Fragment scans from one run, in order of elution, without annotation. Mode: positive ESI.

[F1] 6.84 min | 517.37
{198.99, 22}
{300.88, 39}
{314.86, 17}
{330.88, 19}
{334.89, 24}
{335.25, 14}
{338.87, 23}
{360.92, 19}
{367.25, 33}
{378.87, 18}
{382.84, 34}
{386.84, 16}
{392.83, 27}
{400.56, 29}
{402.86, 23}
{404.80, 14}
{406.80, 21}
{423.81, 14}
{424.80, 24}
{425.83, 19}
{437.31, 26}
{439.87, 15}
{444.85, 27}
{447.30, 11}
{447.92, 18}
{450.83, 15}
{463.81, 24}
{471.25, 19}
{472.82, 24}
{478.85, 26}
{499.03, 11}
{511.60, 16}
{512.70, 18}
{512.93, 13}
{517.37, 100}
{517.62, 26}

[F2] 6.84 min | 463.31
{110.07, 18}
{154.94, 18}
{163.11, 17}
{259.18, 18}
{262.96, 12}
{270.38, 20}
{274.90, 13}
{284.91, 18}
{291.12, 15}
{292.92, 18}
{294.31, 14}
{305.21, 11}
{313.10, 11}
{319.16, 13}
{321.20, 13}
{326.92, 12}
{334.88, 17}
{337.15, 24}
{339.24, 11}
{341.92, 17}
{352.87, 12}
{354.01, 12}
{358.37, 13}
{358.85, 11}
{360.84, 14}
{362.87, 11}
{365.14, 12}
{376.20, 21}
{389.87, 11}
{414.83, 12}
{420.85, 18}
{425.21, 14}
{433.84, 19}
{441.84, 13}
{463.30, 100}
{463.38, 14}

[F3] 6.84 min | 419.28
{157.07, 19}
{164.16, 16}
{212.92, 30}
{220.93, 11}
{230.60, 8}
{230.93, 21}
{240.88, 15}
{268.87, 12}
{279.17, 19}
{282.92, 18}
{284.88, 17}
{288.97, 12}
{293.14, 15}
{295.11, 8}
{304.03, 17}
{306.21, 16}
{311.18, 13}
{312.88, 15}
{312.92, 17}
{318.73, 5}
{318.90, 19}
{324.43, 5}
{334.82, 9}
{338.91, 21}
{339.22, 15}
{358.38, 6}
{359.87, 17}
{363.97, 13}
{375.90, 18}
{393.91, 13}
{394.06, 14}
{417.24, 14}
{417.36, 7}
{419.21, 22}
{419.28, 100}
{419.51, 6}

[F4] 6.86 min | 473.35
{155.01, 9}
{171.06, 7}
{200.07, 16}
{201.20, 6}
{206.93, 11}
{242.91, 9}
{292.90, 8}
{293.09, 8}
{295.96, 9}
{302.89, 5}
{310.93, 9}
{314.85, 11}
{316.82, 9}
{332.24, 6}
{332.85, 7}
{333.12, 9}
{333.81, 7}
{344.85, 7}
{348.39, 9}
{351.15, 11}
{357.22, 7}
{372.90, 9}
{374.81, 9}
{376.85, 9}
{388.88, 10}
{391.01, 8}
{392.87, 9}
{396.85, 16}
{413.26, 7}
{429.01, 11}
{430.86, 7}
{433.19, 8}
{433.79, 9}
{452.85, 5}
{469.64, 10}
{473.35, 100}

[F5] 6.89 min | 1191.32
{267.11, 8}
{268.12, 11}
{270.32, 100}
{271.32, 25}
{272.32, 13}
{272.55, 6}
{335.23, 8}
{550.27, 6}
{702.37, 9}
{729.71, 8}
{922.03, 12}
{924.01, 9}
{949.65, 12}
{960.06, 8}
{1009.50, 8}
{1037.02, 5}
{1038.56, 6}
{1059.53, 7}

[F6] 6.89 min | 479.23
{105.11, 45}
{196.96, 32}
{223.96, 35}
{237.14, 39}
{238.05, 39}
{294.90, 33}
{312.00, 33}
{330.84, 66}
{332.35, 57}
{342.89, 53}
{348.90, 41}
{356.86, 42}
{359.13, 61}
{368.84, 49}
{372.84, 42}
{379.17, 39}
{387.15, 46}
{392.89, 54}
{394.87, 32}
{397.17, 41}
{405.14, 46}
{415.19, 46}
{416.19, 49}
{417.18, 38}
{421.21, 68}
{422.77, 47}
{431.15, 39}
{433.20, 100}
{434.20, 48}
{435.18, 44}
{449.19, 49}
{451.22, 47}
{464.20, 47}
{477.29, 41}
{478.85, 46}
{479.29, 58}

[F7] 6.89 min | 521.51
{104.11, 25}
{105.11, 25}
{157.12, 26}
{184.08, 100}
{185.08, 24}
{292.88, 28}
{330.47, 27}
{339.47, 24}
{354.88, 18}
{375.25, 22}
{385.17, 21}
{395.49, 25}
{410.87, 29}
{415.83, 26}
{433.84, 19}
{441.16, 25}
{442.48, 18}
{452.01, 25}
{459.91, 28}
{462.90, 23}
{468.87, 20}
{474.22, 18}
{476.21, 22}
{476.80, 23}
{479.09, 21}
{480.08, 34}
{480.99, 34}
{484.85, 19}
{487.80, 22}
{489.49, 25}
{497.08, 22}
{499.00, 26}
{499.99, 31}
{504.82, 22}
{506.37, 50}
{521.31, 22}

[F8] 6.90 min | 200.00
{93.03, 11}
{112.94, 16}
{114.09, 17}
{119.02, 12}
{120.94, 12}
{120.96, 20}
{122.43, 17}
{122.95, 39}
{123.10, 10}
{123.95, 10}
{124.63, 8}
{132.96, 14}
{138.95, 24}
{139.96, 14}
{140.96, 100}
{141.96, 12}
{145.02, 7}
{145.97, 11}
{150.96, 15}
{152.95, 13}
{156.97, 30}
{157.96, 16}
{158.97, 61}
{168.97, 11}
{169.08, 10}
{170.10, 15}
{174.98, 10}
{175.11, 10}
{175.98, 13}
{176.98, 78}
{179.94, 12}
{185.96, 18}
{188.99, 12}
{194.91, 9}
{194.99, 10}
{195.91, 12}

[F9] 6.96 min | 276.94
{93.99, 48}
{97.99, 31}
{116.93, 100}
{134.94, 34}
{140.93, 30}
{141.91, 41}
{143.22, 38}
{152.95, 43}
{158.93, 39}
{159.94, 43}
{165.89, 44}
{171.97, 39}
{173.90, 42}
{185.87, 39}
{194.94, 41}
{198.92, 61}
{204.09, 50}
{212.90, 50}
{212.94, 35}
{216.94, 34}
{217.94, 31}
{218.93, 36}
{221.93, 41}
{222.44, 45}
{222.93, 39}
{226.95, 40}
{230.93, 93}
{233.93, 35}
{234.95, 29}
{236.94, 37}
{238.92, 37}
{239.44, 39}
{252.94, 33}
{259.98, 32}
{260.93, 43}
{264.35, 58}

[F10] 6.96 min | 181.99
{91.63, 15}
{97.97, 38}
{98.97, 32}
{116.93, 52}
{117.93, 17}
{120.95, 35}
{122.03, 50}
{122.95, 71}
{123.01, 38}
{133.98, 100}
{134.94, 50}
{138.95, 38}
{140.96, 58}
{142.96, 57}
{143.13, 17}
{152.07, 46}
{152.95, 49}
{156.97, 38}
{158.97, 40}
{161.09, 36}
{174.98, 33}
{176.98, 51}
{179.91, 47}

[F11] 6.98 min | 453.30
{165.13, 27}
{209.08, 35}
{240.28, 42}
{247.09, 31}
{247.25, 37}
{279.14, 53}
{301.13, 36}
{312.92, 28}
{319.62, 33}
{324.18, 35}
{330.89, 35}
{334.84, 41}
{335.88, 25}
{340.42, 41}
{345.90, 47}
{349.36, 31}
{350.92, 37}
{369.38, 35}
{370.83, 32}
{370.88, 33}
{372.89, 30}
{376.36, 34}
{378.03, 36}
{382.84, 36}
{382.89, 26}
{386.85, 31}
{387.36, 27}
{388.90, 33}
{389.37, 42}
{390.91, 26}
{397.88, 28}
{414.26, 30}
{422.35, 57}
{451.17, 35}
{451.25, 27}
{453.29, 100}

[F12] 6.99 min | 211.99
{101.00, 36}
{115.97, 100}
{118.07, 45}
{120.96, 49}
{124.97, 62}
{125.99, 79}
{128.44, 19}
{129.99, 46}
{133.02, 54}
{133.98, 61}
{134.94, 50}
{140.96, 45}
{141.93, 52}
{142.99, 69}
{148.94, 55}
{152.95, 50}
{155.45, 16}
{158.98, 52}
{163.95, 29}
{170.96, 47}
{176.02, 48}
{176.09, 44}
{176.99, 82}
{181.96, 62}
{186.93, 47}
{187.96, 41}
{194.91, 9}
{202.41, 26}
{202.50, 18}

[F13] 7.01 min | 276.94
{102.95, 37}
{107.96, 26}
{109.09, 32}
{134.94, 45}
{138.94, 26}
{140.92, 34}
{145.93, 32}
{151.03, 37}
{152.95, 75}
{155.93, 37}
{180.95, 32}
{184.91, 28}
{186.92, 32}
{188.98, 39}
{194.92, 100}
{195.91, 27}
{198.96, 43}
{201.91, 37}
{210.92, 37}
{216.92, 37}
{218.93, 41}
{223.43, 46}
{230.93, 39}
{230.95, 40}
{231.94, 32}
{234.96, 34}
{235.53, 30}
{236.94, 36}
{237.95, 37}
{240.94, 39}
{241.46, 75}
{249.91, 46}
{259.92, 37}
{261.14, 33}
{265.11, 48}
{274.15, 29}

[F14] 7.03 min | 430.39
{134.03, 32}
{140.96, 41}
{158.97, 28}
{162.94, 29}
{173.00, 35}
{184.08, 34}
{262.16, 33}
{264.27, 33}
{273.88, 43}
{274.90, 27}
{275.85, 41}
{292.92, 40}
{294.91, 47}
{296.87, 43}
{308.91, 33}
{311.30, 100}
{312.30, 37}
{312.91, 35}
{314.40, 32}
{314.90, 32}
{316.85, 42}
{328.84, 27}
{330.92, 41}
{331.21, 31}
{331.93, 40}
{332.91, 35}
{339.21, 53}
{357.36, 26}
{364.86, 37}
{368.90, 32}
{370.87, 44}
{370.91, 49}
{371.89, 37}
{372.18, 37}
{423.11, 27}
{424.79, 40}

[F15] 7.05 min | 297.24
{116.93, 30}
{137.10, 36}
{140.92, 65}
{157.02, 35}
{158.93, 100}
{170.94, 38}
{176.94, 68}
{179.90, 29}
{186.92, 41}
{188.09, 44}
{194.91, 79}
{194.96, 53}
{195.45, 35}
{195.93, 49}
{198.93, 43}
{201.91, 45}
{212.93, 28}
{214.92, 44}
{216.89, 49}
{216.93, 37}
{221.92, 44}
{223.86, 41}
{230.93, 37}
{230.95, 23}
{232.89, 36}
{232.93, 25}
{234.93, 33}
{236.90, 22}
{242.94, 44}
{243.07, 42}
{248.94, 42}
{269.92, 54}
{270.12, 24}
{278.91, 49}
{279.90, 39}
{288.91, 40}

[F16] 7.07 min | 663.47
{177.11, 6}
{179.26, 3}
{226.95, 8}
{253.15, 7}
{359.25, 4}
{371.17, 6}
{379.18, 4}
{392.88, 6}
{437.19, 6}
{454.88, 7}
{460.78, 7}
{460.87, 3}
{483.20, 3}
{491.13, 1}
{500.81, 6}
{501.83, 7}
{502.80, 2}
{504.82, 5}
{506.80, 3}
{509.55, 6}
{523.19, 6}
{523.75, 6}
{551.77, 5}
{552.75, 6}
{554.77, 6}
{568.82, 4}
{573.63, 2}
{582.19, 10}
{592.27, 2}
{599.15, 4}
{604.81, 5}
{663.23, 4}
{663.47, 100}

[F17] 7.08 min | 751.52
{150.98, 51}
{184.07, 28}
{205.08, 48}
{238.27, 35}
{341.17, 32}
{377.35, 5}
{476.85, 36}
{524.80, 45}
{530.86, 16}
{551.74, 41}
{567.75, 53}
{576.24, 23}
{600.13, 36}
{608.80, 55}
{610.69, 35}
{618.69, 45}
{624.77, 36}
{636.81, 28}
{638.79, 22}
{638.85, 14}
{640.74, 34}
{656.94, 34}
{664.25, 45}
{696.98, 21}
{703.15, 31}
{751.51, 100}
{751.58, 64}

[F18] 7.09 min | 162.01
{51.37, 21}
{94.98, 34}
{97.96, 5}
{106.96, 30}
{116.94, 30}
{118.07, 66}
{133.98, 38}
{134.10, 100}
{134.50, 7}
{135.10, 32}
{137.99, 7}
{142.99, 47}
{145.08, 37}
{146.09, 30}
{148.12, 19}
{149.12, 35}
{156.96, 34}

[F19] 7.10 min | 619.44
{221.22, 4}
{263.20, 4}
{276.15, 6}
{311.47, 6}
{345.00, 6}
{360.22, 5}
{365.15, 6}
{381.31, 6}
{390.24, 5}
{396.90, 5}
{407.87, 4}
{410.84, 4}
{412.87, 4}
{417.12, 4}
{417.82, 4}
{442.86, 5}
{462.80, 4}
{464.86, 6}
{466.31, 5}
{504.82, 4}
{512.78, 6}
{517.77, 4}
{522.83, 8}
{526.45, 5}
{526.81, 4}
{535.78, 5}
{549.07, 5}
{582.60, 4}
{591.39, 4}
{612.55, 5}
{612.85, 4}
{616.17, 5}
{617.29, 7}
{619.29, 3}
{619.44, 100}
{619.56, 3}

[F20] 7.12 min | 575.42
{150.98, 6}
{187.15, 3}
{245.04, 4}
{255.02, 5}
{258.94, 5}
{278.14, 3}
{285.12, 4}
{307.07, 5}
{347.43, 3}
{370.88, 4}
{392.87, 9}
{393.35, 3}
{393.87, 3}
{409.12, 5}
{412.87, 3}
{413.18, 3}
{422.86, 5}
{424.83, 4}
{428.87, 5}
{432.84, 4}
{455.83, 5}
{464.84, 4}
{467.80, 3}
{472.85, 4}
{479.50, 5}
{494.82, 6}
{499.80, 6}
{504.84, 5}
{522.79, 3}
{533.05, 4}
{537.80, 7}
{558.74, 3}
{573.40, 4}
{575.32, 3}
{575.42, 100}
{575.65, 3}

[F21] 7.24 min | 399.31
{116.11, 15}
{150.64, 15}
{152.08, 12}
{159.13, 16}
{178.03, 12}
{180.96, 17}
{188.92, 16}
{206.93, 17}
{207.93, 14}
{216.91, 12}
{222.90, 16}
{226.89, 16}
{237.12, 10}
{237.16, 14}
{237.89, 16}
{261.16, 10}
{265.10, 12}
{278.90, 11}
{283.14, 13}
{284.36, 15}
{317.04, 12}
{319.22, 10}
{332.26, 13}
{334.86, 15}
{337.21, 13}
{339.22, 11}
{340.23, 10}
{340.86, 14}
{352.06, 18}
{357.88, 12}
{360.89, 10}
{362.94, 11}
{377.05, 14}
{382.88, 11}
{394.04, 12}
{399.31, 100}

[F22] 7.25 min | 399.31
{141.06, 11}
{149.06, 6}
{180.96, 6}
{191.08, 8}
{193.04, 6}
{207.11, 5}
{217.10, 5}
{218.92, 6}
{237.45, 7}
{245.07, 7}
{260.91, 10}
{262.83, 8}
{286.86, 6}
{287.89, 6}
{290.90, 8}
{296.88, 5}
{302.89, 6}
{312.87, 8}
{313.14, 7}
{313.21, 7}
{313.85, 9}
{318.50, 8}
{320.89, 6}
{322.91, 5}
{323.20, 7}
{323.22, 7}
{327.97, 7}
{328.60, 5}
{329.88, 7}
{330.88, 8}
{337.20, 5}
{354.91, 7}
{380.90, 6}
{396.90, 5}
{399.31, 100}
{399.36, 8}

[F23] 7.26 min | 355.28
{115.05, 100}
{129.99, 48}
{139.08, 27}
{158.93, 67}
{174.09, 75}
{179.97, 64}
{212.92, 42}
{214.06, 26}
{216.93, 51}
{217.10, 62}
{219.93, 59}
{222.93, 45}
{226.60, 19}
{230.93, 62}
{251.13, 59}
{252.95, 93}
{254.88, 71}
{256.89, 47}
{258.89, 85}
{262.91, 79}
{266.95, 27}
{267.17, 97}
{274.90, 60}
{286.88, 21}
{290.91, 62}
{296.90, 71}
{297.28, 85}
{298.84, 42}
{301.08, 71}
{304.18, 62}
{316.93, 70}
{330.89, 67}
{331.22, 58}
{339.54, 82}
{355.29, 52}
{355.32, 60}

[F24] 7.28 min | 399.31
{145.10, 9}
{184.07, 8}
{216.06, 9}
{222.02, 12}
{240.86, 11}
{249.17, 9}
{254.99, 8}
{260.19, 17}
{263.05, 8}
{267.87, 9}
{274.88, 6}
{277.93, 6}
{279.87, 8}
{281.18, 7}
{289.16, 8}
{290.90, 11}
{291.40, 12}
{304.90, 7}
{311.30, 8}
{314.85, 16}
{317.21, 10}
{322.92, 7}
{323.40, 14}
{327.87, 8}
{328.87, 12}
{330.86, 14}
{331.21, 15}
{331.92, 11}
{334.86, 8}
{339.22, 6}
{352.15, 10}
{356.91, 9}
{359.88, 10}
{378.92, 9}
{399.31, 100}
{399.35, 12}

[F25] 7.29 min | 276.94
{99.99, 35}
{135.95, 35}
{144.36, 46}
{152.95, 52}
{158.96, 52}
{162.93, 45}
{163.08, 60}
{170.97, 77}
{179.08, 35}
{180.97, 48}
{184.92, 30}
{185.91, 60}
{194.93, 44}
{200.90, 55}
{202.93, 48}
{203.92, 49}
{208.11, 35}
{210.95, 47}
{212.88, 45}
{212.92, 39}
{213.93, 49}
{216.92, 51}
{219.92, 40}
{229.92, 59}
{230.92, 65}
{230.94, 61}
{231.93, 100}
{234.95, 38}
{237.09, 32}
{241.01, 53}
{242.94, 33}
{243.26, 80}
{252.46, 44}
{253.94, 57}
{254.42, 38}
{254.96, 35}

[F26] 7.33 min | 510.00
{66.86, 10}
{135.65, 8}
{149.05, 12}
{216.90, 7}
{288.92, 8}
{302.91, 10}
{304.90, 7}
{311.28, 8}
{327.22, 7}
{352.82, 10}
{365.87, 6}
{371.89, 9}
{381.18, 9}
{386.84, 7}
{389.91, 8}
{391.90, 8}
{402.82, 7}
{406.83, 9}
{414.85, 7}
{424.84, 11}
{434.86, 6}
{437.03, 13}
{440.87, 6}
{443.83, 9}
{444.19, 11}
{448.89, 7}
{460.31, 13}
{461.24, 11}
{464.83, 13}
{468.82, 9}
{507.09, 9}
{507.22, 12}
{507.27, 100}
{508.28, 80}
{508.41, 11}
{510.40, 7}

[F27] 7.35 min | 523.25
{144.08, 38}
{145.10, 30}
{194.93, 36}
{195.00, 32}
{252.97, 24}
{302.89, 31}
{318.86, 24}
{323.18, 44}
{325.88, 24}
{340.91, 36}
{344.22, 26}
{355.23, 33}
{358.87, 39}
{368.85, 25}
{373.63, 42}
{394.82, 18}
{401.83, 17}
{413.25, 28}
{415.83, 30}
{419.23, 22}
{427.89, 23}
{430.86, 26}
{431.88, 33}
{438.84, 28}
{446.81, 36}
{456.79, 28}
{459.79, 20}
{460.79, 30}
{474.83, 43}
{475.21, 39}
{481.29, 28}
{520.28, 15}
{520.81, 30}
{523.25, 100}
{523.32, 33}
{523.60, 39}

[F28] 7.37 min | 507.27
{151.12, 26}
{158.99, 29}
{160.08, 27}
{168.98, 26}
{227.12, 31}
{252.17, 29}
{252.87, 23}
{279.02, 21}
{285.18, 26}
{304.93, 30}
{307.67, 21}
{322.87, 27}
{341.89, 29}
{342.83, 33}
{342.88, 24}
{359.21, 23}
{359.78, 21}
{360.19, 21}
{362.87, 27}
{367.09, 21}
{370.88, 25}
{374.85, 28}
{375.32, 21}
{385.86, 23}
{388.90, 33}
{393.81, 29}
{397.66, 25}
{401.01, 23}
{415.17, 22}
{429.33, 22}
{438.85, 23}
{438.89, 23}
{462.82, 31}
{464.83, 23}
{505.33, 45}
{507.27, 100}

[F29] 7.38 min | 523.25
{150.98, 100}
{181.08, 94}
{193.12, 81}
{220.94, 71}
{292.47, 96}
{297.18, 40}
{310.17, 49}
{330.48, 100}
{339.47, 76}
{360.89, 62}
{372.85, 59}
{380.83, 99}
{393.86, 40}
{394.88, 63}
{412.84, 85}
{426.14, 69}
{429.09, 50}
{430.86, 41}
{442.85, 63}
{447.19, 56}
{460.82, 59}
{473.48, 16}
{473.75, 9}
{505.07, 44}
{505.30, 41}
{520.33, 66}
{521.31, 53}
{523.26, 46}
{523.61, 59}

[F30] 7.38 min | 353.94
{117.07, 45}
{153.02, 47}
{162.50, 60}
{196.91, 40}
{219.14, 45}
{221.15, 50}
{222.91, 47}
{223.90, 46}
{230.94, 41}
{231.93, 38}
{240.92, 38}
{241.93, 44}
{248.94, 43}
{258.88, 50}
{268.90, 38}
{272.89, 48}
{276.90, 51}
{276.93, 33}
{277.05, 50}
{278.00, 55}
{282.92, 33}
{283.12, 56}
{289.88, 43}
{290.90, 44}
{293.93, 69}
{294.90, 100}
{304.63, 47}
{306.95, 39}
{309.08, 46}
{311.27, 42}
{312.90, 44}
{312.93, 47}
{326.91, 45}
{330.92, 50}
{337.88, 40}
{341.90, 34}

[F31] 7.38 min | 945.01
{123.71, 14}
{489.23, 27}
{719.71, 34}
{743.69, 36}
{794.70, 62}
{805.82, 61}
{815.11, 61}
{817.65, 54}
{824.73, 53}
{831.65, 45}
{832.70, 17}
{834.13, 36}
{834.57, 41}
{836.18, 58}
{841.60, 23}
{876.70, 20}
{945.01, 100}

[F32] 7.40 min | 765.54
{133.09, 24}
{146.99, 31}
{184.08, 32}
{185.16, 27}
{185.80, 10}
{226.95, 9}
{446.81, 13}
{496.85, 21}
{546.94, 7}
{558.77, 23}
{589.24, 11}
{596.23, 31}
{604.19, 23}
{607.61, 3}
{617.99, 12}
{619.78, 17}
{623.48, 28}
{624.75, 24}
{630.26, 30}
{640.49, 15}
{641.42, 9}
{646.78, 13}
{651.85, 33}
{663.25, 19}
{668.67, 21}
{674.80, 16}
{697.53, 13}
{755.56, 18}
{765.54, 100}

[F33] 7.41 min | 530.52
{192.63, 40}
{292.92, 71}
{298.93, 51}
{330.93, 62}
{382.86, 62}
{392.88, 56}
{400.83, 57}
{401.16, 64}
{401.89, 94}
{422.83, 64}
{426.81, 78}
{428.04, 61}
{434.84, 58}
{438.80, 89}
{438.89, 26}
{442.49, 83}
{443.51, 100}
{445.20, 35}
{447.25, 54}
{456.83, 64}
{460.87, 43}
{465.84, 43}
{466.83, 61}
{467.82, 78}
{468.84, 46}
{482.29, 36}
{489.31, 38}
{493.25, 61}
{506.35, 58}
{508.50, 40}
{528.34, 99}
{530.50, 43}

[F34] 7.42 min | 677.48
{135.00, 18}
{184.08, 21}
{191.13, 17}
{324.89, 10}
{412.94, 18}
{414.26, 19}
{428.86, 13}
{482.82, 12}
{492.81, 7}
{496.85, 11}
{498.79, 16}
{518.82, 17}
{527.76, 6}
{529.76, 12}
{530.74, 14}
{532.92, 14}
{538.80, 7}
{556.77, 14}
{564.76, 10}
{564.82, 11}
{577.27, 6}
{578.54, 18}
{579.50, 12}
{582.81, 14}
{586.77, 11}
{586.81, 6}
{610.72, 9}
{620.72, 9}
{621.72, 6}
{628.72, 10}
{675.18, 10}
{675.35, 13}
{677.30, 8}
{677.41, 13}
{677.48, 100}
{677.61, 15}

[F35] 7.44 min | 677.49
{61.01, 8}
{184.08, 13}
{360.10, 16}
{449.21, 11}
{473.21, 6}
{473.35, 5}
{476.82, 11}
{487.80, 12}
{502.75, 7}
{518.52, 3}
{520.78, 13}
{524.31, 10}
{528.79, 12}
{536.30, 15}
{544.77, 8}
{546.83, 6}
{549.78, 7}
{557.14, 7}
{562.77, 10}
{565.97, 4}
{566.06, 3}
{566.75, 12}
{585.82, 6}
{591.09, 8}
{592.77, 8}
{598.77, 9}
{610.73, 7}
{615.72, 13}
{616.78, 12}
{619.21, 12}
{621.34, 7}
{640.77, 7}
{641.74, 8}
{677.28, 7}
{677.49, 100}

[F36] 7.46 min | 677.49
{184.07, 6}
{237.11, 4}
{319.20, 7}
{338.91, 7}
{349.29, 5}
{374.28, 5}
{374.86, 7}
{400.82, 6}
{401.21, 5}
{415.28, 5}
{428.87, 5}
{429.88, 5}
{435.23, 5}
{451.84, 8}
{459.85, 5}
{469.79, 8}
{481.80, 4}
{485.10, 7}
{504.84, 5}
{507.28, 6}
{508.29, 6}
{512.76, 4}
{516.83, 6}
{518.79, 7}
{524.11, 6}
{538.77, 7}
{542.77, 9}
{565.77, 5}
{568.77, 6}
{577.76, 5}
{589.04, 7}
{590.74, 4}
{597.25, 5}
{605.02, 4}
{677.49, 100}
{677.65, 4}

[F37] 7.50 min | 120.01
{103.05, 41}
{106.23, 12}
{107.08, 50}
{120.08, 100}

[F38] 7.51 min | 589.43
{167.10, 5}
{171.11, 8}
{210.91, 6}
{212.14, 6}
{227.12, 5}
{257.16, 4}
{261.00, 5}
{303.23, 6}
{312.25, 4}
{318.84, 5}
{324.90, 4}
{340.95, 5}
{343.24, 4}
{349.16, 5}
{390.56, 7}
{390.86, 4}
{403.13, 6}
{404.87, 5}
{404.90, 5}
{416.87, 5}
{432.86, 5}
{438.85, 5}
{446.81, 4}
{448.85, 5}
{460.80, 5}
{464.33, 4}
{468.80, 4}
{472.88, 4}
{502.82, 4}
{515.85, 5}
{517.85, 5}
{522.76, 6}
{524.78, 4}
{587.06, 5}
{589.44, 100}
{589.53, 6}

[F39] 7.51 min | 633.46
{116.11, 11}
{158.96, 7}
{196.99, 8}
{235.08, 7}
{236.93, 7}
{267.13, 9}
{274.60, 4}
{290.89, 7}
{305.21, 9}
{317.16, 6}
{336.95, 10}
{396.19, 6}
{428.80, 10}
{431.06, 9}
{434.86, 6}
{450.83, 10}
{472.82, 6}
{497.09, 8}
{498.83, 5}
{504.76, 12}
{529.83, 6}
{530.76, 5}
{554.78, 5}
{554.83, 7}
{558.76, 6}
{562.43, 5}
{566.80, 9}
{566.84, 7}
{568.79, 8}
{576.80, 9}
{611.76, 10}
{614.77, 7}
{631.26, 7}
{631.34, 10}
{633.46, 100}
{633.75, 5}

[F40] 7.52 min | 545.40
{135.00, 8}
{213.03, 7}
{234.12, 9}
{281.15, 7}
{321.48, 11}
{324.88, 8}
{333.29, 5}
{342.89, 5}
{354.85, 8}
{366.90, 7}
{386.97, 9}
{387.47, 7}
{390.81, 8}
{392.86, 5}
{399.19, 6}
{401.18, 10}
{405.89, 10}
{410.88, 6}
{424.47, 9}
{427.86, 5}
{431.88, 10}
{434.87, 8}
{434.96, 7}
{449.82, 9}
{451.49, 8}
{452.85, 8}
{480.79, 7}
{480.86, 7}
{504.29, 5}
{504.81, 5}
{518.26, 7}
{531.07, 9}
{539.78, 6}
{545.11, 6}
{545.40, 100}
{545.48, 9}

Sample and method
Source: Homo sapiens
Mass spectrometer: maXis
Preparation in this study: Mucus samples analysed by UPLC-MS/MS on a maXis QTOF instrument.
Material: sinus mucus
Project: CF sinusitis samples
Accession: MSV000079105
